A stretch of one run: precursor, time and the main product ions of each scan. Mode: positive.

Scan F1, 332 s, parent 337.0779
M/Z | abundance
:-: | :-:
337.0785 | 1.00
257.0605 | 0.45
227.0562 | 0.41
137.0570 | 0.41
97.1026 | 0.39
289.1682 | 0.39
205.0262 | 0.32
295.1897 | 0.30
310.8956 | 0.29
282.2618 | 0.29
121.0137 | 0.28
275.2458 | 0.28
335.2310 | 0.25
226.0617 | 0.24

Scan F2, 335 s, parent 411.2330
M/Z | abundance
:-: | :-:
411.2375 | 1.00
168.0914 | 0.12
281.0006 | 0.08
332.2419 | 0.07
373.2054 | 0.06
135.0773 | 0.06
221.0184 | 0.06
270.9771 | 0.05
374.8551 | 0.05
224.1406 | 0.04
307.9608 | 0.04
254.8232 | 0.04
359.2441 | 0.04
409.0502 | 0.03

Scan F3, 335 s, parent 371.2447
M/Z | abundance
:-: | :-:
371.2485 | 1.00
97.1012 | 0.30
246.1103 | 0.23
331.2179 | 0.23
97.0596 | 0.19
165.0898 | 0.19
227.9517 | 0.17
227.1249 | 0.17
177.1333 | 0.16
275.1921 | 0.15
189.1729 | 0.13
190.1122 | 0.12
335.2023 | 0.12
369.1815 | 0.09

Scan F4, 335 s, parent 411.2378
M/Z | abundance
:-: | :-:
411.2350 | 1.00
409.1745 | 0.22
267.0823 | 0.21
292.1683 | 0.16
261.1746 | 0.15
125.0990 | 0.14
225.1763 | 0.12
396.1841 | 0.11
371.1906 | 0.10
395.2382 | 0.10
409.3067 | 0.10
331.2103 | 0.10
186.9988 | 0.09
395.1481 | 0.08

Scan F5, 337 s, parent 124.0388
M/Z | abundance
:-: | :-:
124.0368 | 1.00
106.0290 | 0.53

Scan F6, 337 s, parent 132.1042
M/Z | abundance
:-: | :-:
132.1019 | 1.00
86.0966 | 0.13
91.9035 | 0.12
90.9037 | 0.06

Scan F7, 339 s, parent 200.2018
M/Z | abundance
:-: | :-:
200.2033 | 1.00
180.9830 | 0.20
156.9835 | 0.14
176.9865 | 0.11
184.0802 | 0.11

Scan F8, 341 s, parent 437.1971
M/Z | abundance
:-: | :-:
437.1915 | 1.00
99.0839 | 0.10
370.1902 | 0.09
332.2224 | 0.09
229.0732 | 0.08
301.1846 | 0.07
257.0709 | 0.07
377.2820 | 0.06
434.3044 | 0.06
210.1118 | 0.06
381.1866 | 0.06
312.7749 | 0.05
310.1235 | 0.05
395.2259 | 0.04

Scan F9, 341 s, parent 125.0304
M/Z | abundance
:-: | :-:
102.9702 | 1.00
108.0482 | 0.58

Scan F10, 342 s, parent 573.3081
M/Z | abundance
:-: | :-:
313.2715 | 1.00
399.2480 | 0.29
155.0070 | 0.23
168.0546 | 0.22
555.3039 | 0.22
314.2807 | 0.21
305.1373 | 0.20
556.2994 | 0.20
103.0811 | 0.19
123.0835 | 0.19
175.0761 | 0.15
329.2020 | 0.15
543.7341 | 0.15
361.2279 | 0.14

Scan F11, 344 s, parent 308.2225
M/Z | abundance
:-: | :-:
290.2088 | 1.00
192.1445 | 0.66
164.1031 | 0.46
125.0989 | 0.31
291.2019 | 0.29
117.0895 | 0.28
191.1022 | 0.27
165.1151 | 0.23
234.2181 | 0.23
235.0988 | 0.23
124.8555 | 0.18
180.0100 | 0.18
109.1030 | 0.16
291.1444 | 0.13

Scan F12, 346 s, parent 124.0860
M/Z | abundance
:-: | :-:
124.0868 | 1.00
124.0365 | 0.33
123.1125 | 0.05
124.1327 | 0.04

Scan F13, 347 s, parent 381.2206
M/Z | abundance
:-: | :-:
381.2254 | 1.00
379.2133 | 0.41
233.1540 | 0.26
261.0458 | 0.24
321.2390 | 0.21
171.1074 | 0.20
313.2072 | 0.20
361.3102 | 0.19
139.0095 | 0.19
342.1935 | 0.17
317.2079 | 0.16
250.9160 | 0.13

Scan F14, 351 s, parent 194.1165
M/Z | abundance
:-: | :-:
194.1173 | 1.00
177.1275 | 0.30
89.0632 | 0.28
136.0883 | 0.24

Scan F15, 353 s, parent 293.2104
M/Z | abundance
:-: | :-:
293.2066 | 1.00
111.1182 | 0.24
95.0829 | 0.17
221.1155 | 0.16
218.0831 | 0.14
111.0517 | 0.13
109.0612 | 0.13
179.0680 | 0.10
291.1942 | 0.10
223.1315 | 0.09
209.9720 | 0.09
275.1980 | 0.07

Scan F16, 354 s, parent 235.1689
M/Z | abundance
:-: | :-:
235.1650 | 1.00
192.0864 | 0.11
130.0862 | 0.11
179.1098 | 0.11
97.9880 | 0.10
217.0713 | 0.10
125.0335 | 0.09
194.1193 | 0.08
218.0469 | 0.07
165.0597 | 0.07

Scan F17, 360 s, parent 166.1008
M/Z | abundance
:-: | :-:
124.0876 | 1.00
84.9582 | 0.59
120.0805 | 0.54
143.9937 | 0.27
125.9878 | 0.17

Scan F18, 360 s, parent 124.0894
M/Z | abundance
:-: | :-:
124.0876 | 1.00
124.0356 | 0.34

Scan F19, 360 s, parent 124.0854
M/Z | abundance
:-: | :-:
124.0875 | 1.00
95.0392 | 0.07

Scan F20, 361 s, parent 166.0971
M/Z | abundance
:-: | :-:
166.0962 | 1.00
125.9832 | 0.26
108.0616 | 0.21
162.0070 | 0.18
102.9653 | 0.17
151.0052 | 0.15
124.0928 | 0.12
131.0679 | 0.10
128.0268 | 0.03

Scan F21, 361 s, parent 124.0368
M/Z | abundance
:-: | :-:
124.0374 | 1.00
84.9629 | 0.24
113.9614 | 0.23

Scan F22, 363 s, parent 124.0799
M/Z | abundance
:-: | :-:
102.9724 | 1.00

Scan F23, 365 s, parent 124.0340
M/Z | abundance
:-: | :-:
124.0859 | 1.00
124.0377 | 0.71
123.0936 | 0.17
123.0326 | 0.05

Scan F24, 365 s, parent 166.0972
M/Z | abundance
:-: | :-:
166.0967 | 1.00
124.0859 | 0.16
143.9975 | 0.14
162.0057 | 0.11
120.0799 | 0.10
108.0614 | 0.08
162.1838 | 0.03

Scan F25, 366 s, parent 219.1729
M/Z | abundance
:-: | :-:
176.0799 | 1.00
194.9939 | 0.75
194.9761 | 0.57
134.0597 | 0.55
201.1127 | 0.55

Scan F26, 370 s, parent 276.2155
M/Z | abundance
:-: | :-:
185.1120 | 1.00
259.1793 | 0.53
129.0580 | 0.52
210.9568 | 0.45
93.0655 | 0.39
203.1216 | 0.35
165.1258 | 0.34
215.1785 | 0.30
179.1388 | 0.26
271.9938 | 0.26
101.0593 | 0.26
171.1421 | 0.18
135.1140 | 0.17

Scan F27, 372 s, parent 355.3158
M/Z | abundance
:-: | :-:
355.3189 | 1.00
331.3000 | 0.99
353.2787 | 0.67
331.2282 | 0.45
215.1127 | 0.44
332.3010 | 0.41
240.9647 | 0.41
333.3002 | 0.39
247.2062 | 0.36
131.0868 | 0.36
314.0442 | 0.34
353.1823 | 0.34
331.3949 | 0.32
193.0736 | 0.30

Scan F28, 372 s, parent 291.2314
M/Z | abundance
:-: | :-:
291.2289 | 1.00
265.1191 | 0.28
228.9188 | 0.23
273.1093 | 0.22
275.2688 | 0.21
275.2052 | 0.20
158.1066 | 0.16
175.1486 | 0.15
248.0728 | 0.10
229.0952 | 0.08
248.1351 | 0.05

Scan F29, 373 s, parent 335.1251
M/Z | abundance
:-: | :-:
335.1211 | 1.00
333.3311 | 0.14
209.0815 | 0.08
333.2737 | 0.06
101.0726 | 0.05
177.0977 | 0.05
333.0518 | 0.05
319.2942 | 0.04

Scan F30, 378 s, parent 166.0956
M/Z | abundance
:-: | :-:
166.0945 | 1.00
124.0885 | 0.20

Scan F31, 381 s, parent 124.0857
M/Z | abundance
:-: | :-:
124.0872 | 1.00
84.9584 | 0.05

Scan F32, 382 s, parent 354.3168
M/Z | abundance
:-: | :-:
331.3037 | 1.00
354.3201 | 0.82
352.2421 | 0.20
117.0740 | 0.18
294.2702 | 0.17
332.3100 | 0.17
97.1037 | 0.15
293.1469 | 0.13
151.0130 | 0.12
132.0865 | 0.12
189.1081 | 0.12
253.1953 | 0.11
339.2869 | 0.10
314.2969 | 0.10

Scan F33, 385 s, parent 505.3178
M/Z | abundance
:-: | :-:
505.3117 | 1.00
302.2285 | 0.21
203.1789 | 0.15
321.1615 | 0.14
416.1853 | 0.14
181.1167 | 0.14
223.1229 | 0.13
389.3067 | 0.13
239.2027 | 0.13
195.1357 | 0.12
449.3729 | 0.12
395.2484 | 0.11
485.3459 | 0.11
357.1641 | 0.10

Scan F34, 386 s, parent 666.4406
M/Z | abundance
:-: | :-:
184.0711 | 1.00
239.1790 | 0.12
444.2180 | 0.11
394.9011 | 0.11
101.0700 | 0.10
132.0788 | 0.10
224.0242 | 0.10
399.2571 | 0.10
239.0331 | 0.09
412.2403 | 0.09
647.5352 | 0.09
189.1127 | 0.09
311.9495 | 0.08
649.3549 | 0.08

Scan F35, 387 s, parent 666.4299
M/Z | abundance
:-: | :-:
184.0735 | 1.00
666.4241 | 0.56
89.0611 | 0.17
622.0123 | 0.11
293.2159 | 0.11
321.1835 | 0.09
393.9684 | 0.08
437.1190 | 0.08
307.1758 | 0.07
512.2711 | 0.06
589.3906 | 0.06
221.1119 | 0.06
245.1369 | 0.06
267.1231 | 0.06

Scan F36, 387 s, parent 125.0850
M/Z | abundance
:-: | :-:
125.0866 | 1.00
84.0429 | 0.20

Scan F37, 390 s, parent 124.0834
M/Z | abundance
:-: | :-:
124.0880 | 1.00
124.0351 | 0.33
123.0919 | 0.12

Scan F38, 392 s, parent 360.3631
M/Z | abundance
:-: | :-:
360.3584 | 1.00
240.2689 | 0.17
119.0814 | 0.16
91.0535 | 0.09
163.1523 | 0.07
275.2170 | 0.07
217.1449 | 0.06
227.1310 | 0.06
232.0586 | 0.06
262.0464 | 0.06
169.0566 | 0.05
358.2616 | 0.04
257.9435 | 0.04
300.2681 | 0.04

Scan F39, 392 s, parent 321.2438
M/Z | abundance
:-: | :-:
247.1615 | 1.00
277.2104 | 0.83
216.9599 | 0.75
281.2533 | 0.64
305.2039 | 0.60
282.1723 | 0.32

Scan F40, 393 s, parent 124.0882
M/Z | abundance
:-: | :-:
124.0863 | 1.00
124.0369 | 0.20
123.0987 | 0.14

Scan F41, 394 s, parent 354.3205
M/Z | abundance
:-: | :-:
331.3043 | 1.00
349.3116 | 0.38
332.3078 | 0.32
311.2756 | 0.30
143.1554 | 0.27
113.0754 | 0.26
333.3026 | 0.25
95.0147 | 0.24
101.0370 | 0.24
135.0824 | 0.24
229.1930 | 0.21
77.0055 | 0.21
195.2148 | 0.18
275.2332 | 0.18

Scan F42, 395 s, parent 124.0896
M/Z | abundance
:-: | :-:
124.0872 | 1.00
124.0353 | 0.79
123.0858 | 0.07

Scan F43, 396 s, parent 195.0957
M/Z | abundance
:-: | :-:
83.0231 | 1.00
111.0601 | 0.80

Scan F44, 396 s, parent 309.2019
M/Z | abundance
:-: | :-:
309.2038 | 1.00
107.0738 | 0.14
163.1521 | 0.09
97.1016 | 0.09
293.2588 | 0.08
266.1369 | 0.08
207.1662 | 0.07
262.1896 | 0.07
151.1126 | 0.06
224.1455 | 0.06
249.2206 | 0.05
251.2359 | 0.05
253.0949 | 0.05

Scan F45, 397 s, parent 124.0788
M/Z | abundance
:-: | :-:
124.0869 | 1.00
124.0399 | 0.22

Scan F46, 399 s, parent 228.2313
M/Z | abundance
:-: | :-:
97.1033 | 1.00
168.0433 | 0.74
151.1129 | 0.61
110.1075 | 0.56
212.1077 | 0.50
190.9862 | 0.47
142.9678 | 0.39
129.9710 | 0.36
211.1661 | 0.12

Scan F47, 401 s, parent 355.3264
M/Z | abundance
:-: | :-:
331.3027 | 1.00
355.3253 | 0.46
332.3029 | 0.28
313.2950 | 0.22
349.3101 | 0.15
131.0913 | 0.12
333.3054 | 0.11
117.0658 | 0.08
295.2795 | 0.08
97.0437 | 0.08
315.3063 | 0.08
152.0047 | 0.07
351.3096 | 0.07
337.3592 | 0.07

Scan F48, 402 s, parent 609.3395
M/Z | abundance
:-: | :-:
609.3333 | 1.00
607.3393 | 0.31
439.2511 | 0.19
489.7743 | 0.15
420.2180 | 0.15
311.1873 | 0.15
343.0292 | 0.15
329.1392 | 0.13
262.1201 | 0.12
239.1581 | 0.12
313.1102 | 0.10
423.1991 | 0.10
389.2516 | 0.10
427.3474 | 0.10

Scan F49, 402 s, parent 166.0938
M/Z | abundance
:-: | :-:
166.0960 | 1.00
84.9549 | 0.48
120.0770 | 0.33
143.9967 | 0.30
151.0132 | 0.25
124.0844 | 0.20
162.0076 | 0.17

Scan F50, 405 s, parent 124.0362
M/Z | abundance
:-: | :-:
124.0867 | 1.00
124.0374 | 0.14
123.0911 | 0.04
124.3271 | 0.02

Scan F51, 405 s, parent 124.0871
M/Z | abundance
:-: | :-:
124.0863 | 1.00
124.0367 | 0.21
123.0966 | 0.09
123.9671 | 0.03

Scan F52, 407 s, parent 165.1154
M/Z | abundance
:-: | :-:
124.0844 | 1.00

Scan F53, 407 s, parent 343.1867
M/Z | abundance
:-: | :-:
343.1893 | 1.00
287.1946 | 0.12
169.0302 | 0.11
296.3012 | 0.10
179.1073 | 0.10
241.0646 | 0.09
341.3676 | 0.08
301.1530 | 0.07
324.1569 | 0.07
316.1183 | 0.07
242.2458 | 0.06
309.2747 | 0.04

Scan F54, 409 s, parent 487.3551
M/Z | abundance
:-: | :-:
487.3615 | 1.00
131.0371 | 0.26
230.1974 | 0.19
459.3897 | 0.18
111.0857 | 0.17
428.3138 | 0.17
368.2287 | 0.15
243.2150 | 0.14
393.2972 | 0.14
485.3774 | 0.14
481.2649 | 0.12
277.1992 | 0.12
326.9286 | 0.11
435.3338 | 0.11

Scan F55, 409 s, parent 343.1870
M/Z | abundance
:-: | :-:
343.1874 | 1.00
341.2774 | 0.17
91.0546 | 0.17
323.2514 | 0.17
181.1454 | 0.14
239.0623 | 0.13
296.2969 | 0.13
326.0017 | 0.13
307.2639 | 0.11
307.2159 | 0.07

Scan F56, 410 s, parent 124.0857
M/Z | abundance
:-: | :-:
124.0879 | 1.00
124.0373 | 0.28
123.0908 | 0.06
123.0776 | 0.04

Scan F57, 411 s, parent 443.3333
M/Z | abundance
:-: | :-:
343.2729 | 1.00
227.0874 | 0.83
163.1445 | 0.80
425.3033 | 0.77
331.1324 | 0.70
373.2426 | 0.70
324.2236 | 0.58
341.3093 | 0.54
179.0840 | 0.51
389.3403 | 0.49
441.2958 | 0.49
220.1771 | 0.48

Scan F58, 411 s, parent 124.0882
M/Z | abundance
:-: | :-:
124.0862 | 1.00
80.0541 | 0.03

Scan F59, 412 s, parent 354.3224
M/Z | abundance
:-: | :-:
331.3007 | 1.00
332.3042 | 0.19
313.2936 | 0.18
314.3031 | 0.17
333.3020 | 0.15
135.0816 | 0.13
98.9357 | 0.09
95.0151 | 0.08
107.0535 | 0.07
117.0755 | 0.07
145.1079 | 0.07
272.0550 | 0.07
165.0969 | 0.06
99.0612 | 0.06

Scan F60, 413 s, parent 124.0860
M/Z | abundance
:-: | :-:
124.0884 | 1.00
117.8585 | 0.05

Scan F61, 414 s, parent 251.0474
M/Z | abundance
:-: | :-:
251.0474 | 1.00
211.0149 | 0.12
234.0378 | 0.12
124.0883 | 0.07
235.2425 | 0.05
95.0507 | 0.05
233.0253 | 0.04
153.0687 | 0.02

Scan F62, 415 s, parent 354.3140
M/Z | abundance
:-: | :-:
331.3039 | 1.00
332.3014 | 0.34
313.2862 | 0.21
349.3145 | 0.20
75.0278 | 0.11
121.0657 | 0.10
101.0464 | 0.10
293.0409 | 0.10
297.1769 | 0.09
99.0578 | 0.09
123.0780 | 0.08
99.0754 | 0.08
314.2903 | 0.08
251.1214 | 0.08

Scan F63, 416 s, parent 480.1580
M/Z | abundance
:-: | :-:
223.0634 | 1.00
297.0846 | 0.53
299.0664 | 0.52
371.1092 | 0.35
224.0633 | 0.24
225.0530 | 0.22
285.0309 | 0.17
283.0334 | 0.16
207.0288 | 0.16
221.0861 | 0.15
300.0551 | 0.15
372.0795 | 0.15
298.0876 | 0.14
355.0859 | 0.14

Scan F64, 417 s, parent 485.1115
M/Z | abundance
:-: | :-:
485.1165 | 1.00
299.0880 | 0.14
229.0187 | 0.14
373.1020 | 0.13
117.9951 | 0.10
477.9564 | 0.10
385.1821 | 0.10
255.2134 | 0.10
358.0734 | 0.10
244.0786 | 0.09
448.3141 | 0.09
394.1069 | 0.09
269.2316 | 0.09
223.0603 | 0.09

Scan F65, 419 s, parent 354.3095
M/Z | abundance
:-: | :-:
331.3047 | 1.00
332.3036 | 0.59
352.3232 | 0.25
333.3022 | 0.24
313.2913 | 0.14
349.3046 | 0.14
147.0813 | 0.11
117.0770 | 0.10
335.3026 | 0.10
293.2325 | 0.09
195.1841 | 0.08
307.1804 | 0.08
103.0602 | 0.08
352.1866 | 0.08

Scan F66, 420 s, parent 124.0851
M/Z | abundance
:-: | :-:
124.0863 | 1.00
124.0374 | 0.33
123.0912 | 0.11
123.0768 | 0.04

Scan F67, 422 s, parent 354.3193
M/Z | abundance
:-: | :-:
354.3177 | 1.00
331.3015 | 0.68
332.3031 | 0.33
117.0723 | 0.10
113.0785 | 0.09
131.0931 | 0.09
245.2225 | 0.08
118.0736 | 0.07
235.2423 | 0.07
135.0856 | 0.06
269.0442 | 0.06
121.0724 | 0.06
329.2799 | 0.06
333.2991 | 0.06

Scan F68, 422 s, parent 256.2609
M/Z | abundance
:-: | :-:
256.2617 | 1.00
102.0914 | 0.20
210.1121 | 0.10
182.0865 | 0.10

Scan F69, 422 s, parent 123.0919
M/Z | abundance
:-: | :-:
123.0937 | 1.00
122.0023 | 0.41

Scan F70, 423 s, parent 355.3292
M/Z | abundance
:-: | :-:
331.3016 | 1.00
332.3077 | 0.25
313.2850 | 0.16
132.0899 | 0.14
135.0874 | 0.12
321.2881 | 0.10
95.0128 | 0.10
314.2905 | 0.10
353.2250 | 0.10
127.0565 | 0.10
101.0653 | 0.09
121.0604 | 0.09
97.0997 | 0.08
349.3134 | 0.08

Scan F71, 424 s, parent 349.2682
M/Z | abundance
:-: | :-:
349.2698 | 1.00
125.1302 | 0.19
182.0707 | 0.18
301.2410 | 0.16
330.2220 | 0.15
157.1027 | 0.14
227.1980 | 0.14
230.1193 | 0.13
309.2689 | 0.08

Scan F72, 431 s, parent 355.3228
M/Z | abundance
:-: | :-:
331.3036 | 1.00
332.3040 | 0.31
355.3197 | 0.30
95.0161 | 0.19
313.2913 | 0.17
131.0899 | 0.12
353.2659 | 0.12
349.3168 | 0.11
147.0826 | 0.08
97.0536 | 0.08
161.1366 | 0.06
319.1870 | 0.06
295.1732 | 0.05
77.0060 | 0.05

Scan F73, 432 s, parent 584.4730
M/Z | abundance
:-: | :-:
584.4800 | 1.00
567.4422 | 0.21
166.1252 | 0.20
251.1947 | 0.17
209.1163 | 0.16
568.4650 | 0.16
219.1835 | 0.14
530.3378 | 0.14
127.1442 | 0.13
177.1059 | 0.12
511.3821 | 0.12
435.3768 | 0.11
580.3845 | 0.10
418.2971 | 0.10

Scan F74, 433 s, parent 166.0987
M/Z | abundance
:-: | :-:
125.0841 | 1.00
124.0917 | 0.93
85.0403 | 0.57

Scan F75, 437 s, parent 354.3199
M/Z | abundance
:-: | :-:
354.3188 | 1.00
331.3011 | 0.58
332.3118 | 0.31
99.0618 | 0.24
313.2926 | 0.19
349.3142 | 0.15
147.0837 | 0.14
314.2921 | 0.14
131.0903 | 0.12
333.3050 | 0.09
111.1192 | 0.08
352.2417 | 0.07
97.1017 | 0.07
145.1037 | 0.07

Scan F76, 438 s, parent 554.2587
M/Z | abundance
:-: | :-:
554.2648 | 1.00
253.1067 | 0.18
125.1392 | 0.16
403.2556 | 0.16
516.4135 | 0.16
552.3509 | 0.15
537.4075 | 0.14
190.0949 | 0.14
515.3599 | 0.14
226.8760 | 0.13
225.1458 | 0.13
551.3948 | 0.13
307.2249 | 0.11
552.7459 | 0.11

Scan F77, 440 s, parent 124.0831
M/Z | abundance
:-: | :-:
124.0876 | 1.00
124.0390 | 0.13
123.0920 | 0.08
124.0615 | 0.03
123.8293 | 0.02

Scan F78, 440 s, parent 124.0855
M/Z | abundance
:-: | :-:
124.0862 | 1.00
124.0376 | 0.27
123.0943 | 0.04

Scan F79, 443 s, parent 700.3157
M/Z | abundance
:-: | :-:
659.2868 | 1.00
660.2900 | 0.33
661.2922 | 0.11
638.3047 | 0.10
581.2436 | 0.07
637.3110 | 0.06
337.0246 | 0.03

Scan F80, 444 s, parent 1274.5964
M/Z | abundance
:-: | :-:
637.3080 | 1.00
581.2439 | 0.82
638.3060 | 0.72
393.0812 | 0.21
639.3068 | 0.19
582.2518 | 0.18
1274.6099 | 0.16
525.1785 | 0.08
449.3003 | 0.08
503.2568 | 0.08
660.2972 | 0.08
1219.2550 | 0.07
283.1086 | 0.07
177.1309 | 0.06

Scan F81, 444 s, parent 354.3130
M/Z | abundance
:-: | :-:
354.3173 | 1.00
331.3009 | 0.95
332.3083 | 0.39
313.2951 | 0.26
131.0880 | 0.13
349.3142 | 0.11
314.2918 | 0.08
77.0068 | 0.06
153.1600 | 0.06
141.1261 | 0.05
311.2789 | 0.04
247.2472 | 0.04
112.1185 | 0.04
147.0803 | 0.04

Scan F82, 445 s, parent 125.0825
M/Z | abundance
:-: | :-:
108.0503 | 1.00

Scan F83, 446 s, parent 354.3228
M/Z | abundance
:-: | :-:
331.3000 | 1.00
354.3185 | 0.77
313.2893 | 0.43
332.3062 | 0.16
147.0810 | 0.10
314.2957 | 0.08
349.3104 | 0.07
131.0915 | 0.06
201.1715 | 0.05
95.0165 | 0.05
119.0694 | 0.05
183.1605 | 0.04
111.1152 | 0.04
315.2562 | 0.04

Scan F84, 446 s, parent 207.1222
M/Z | abundance
:-: | :-:
207.1214 | 1.00
165.1143 | 0.34
166.0969 | 0.17
148.0937 | 0.13
161.9800 | 0.13
147.0531 | 0.11
149.0944 | 0.10
191.1021 | 0.10
80.9501 | 0.09
123.0760 | 0.08

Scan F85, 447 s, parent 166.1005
M/Z | abundance
:-: | :-:
166.0988 | 1.00
124.0861 | 0.38
84.0664 | 0.15
125.0701 | 0.06

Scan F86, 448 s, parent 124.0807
M/Z | abundance
:-: | :-:
107.0584 | 1.00
115.9622 | 0.75

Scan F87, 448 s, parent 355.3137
M/Z | abundance
:-: | :-:
331.3021 | 1.00
332.3037 | 0.21
313.2904 | 0.19
333.3123 | 0.14
295.2805 | 0.12
349.3097 | 0.11
315.2891 | 0.10
253.2843 | 0.07
111.1171 | 0.06
79.0231 | 0.06
117.0720 | 0.06
131.0849 | 0.05
331.2201 | 0.05
147.0808 | 0.04

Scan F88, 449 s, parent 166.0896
M/Z | abundance
:-: | :-:
124.0886 | 1.00
148.0906 | 0.28
120.0730 | 0.17

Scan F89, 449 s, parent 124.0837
M/Z | abundance
:-: | :-:
124.0863 | 1.00
124.0361 | 0.13
123.0933 | 0.03
123.2335 | 0.01

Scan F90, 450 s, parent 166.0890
M/Z | abundance
:-: | :-:
125.0719 | 1.00
124.0858 | 0.57
124.0961 | 0.54
107.0100 | 0.48
149.1341 | 0.38
148.0745 | 0.29

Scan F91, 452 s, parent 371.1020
M/Z | abundance
:-: | :-:
355.0663 | 1.00
285.0089 | 0.47
369.1095 | 0.18
270.9553 | 0.17
286.0086 | 0.17
356.0780 | 0.16
287.2752 | 0.16
141.9481 | 0.14
285.1157 | 0.12
371.1008 | 0.12
287.0026 | 0.12
357.9583 | 0.12
266.9961 | 0.09
284.0217 | 0.09

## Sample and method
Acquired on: maXis
Study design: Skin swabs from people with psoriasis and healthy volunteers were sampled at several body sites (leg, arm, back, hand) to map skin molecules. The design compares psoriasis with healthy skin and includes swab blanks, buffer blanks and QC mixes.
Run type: blank
Study: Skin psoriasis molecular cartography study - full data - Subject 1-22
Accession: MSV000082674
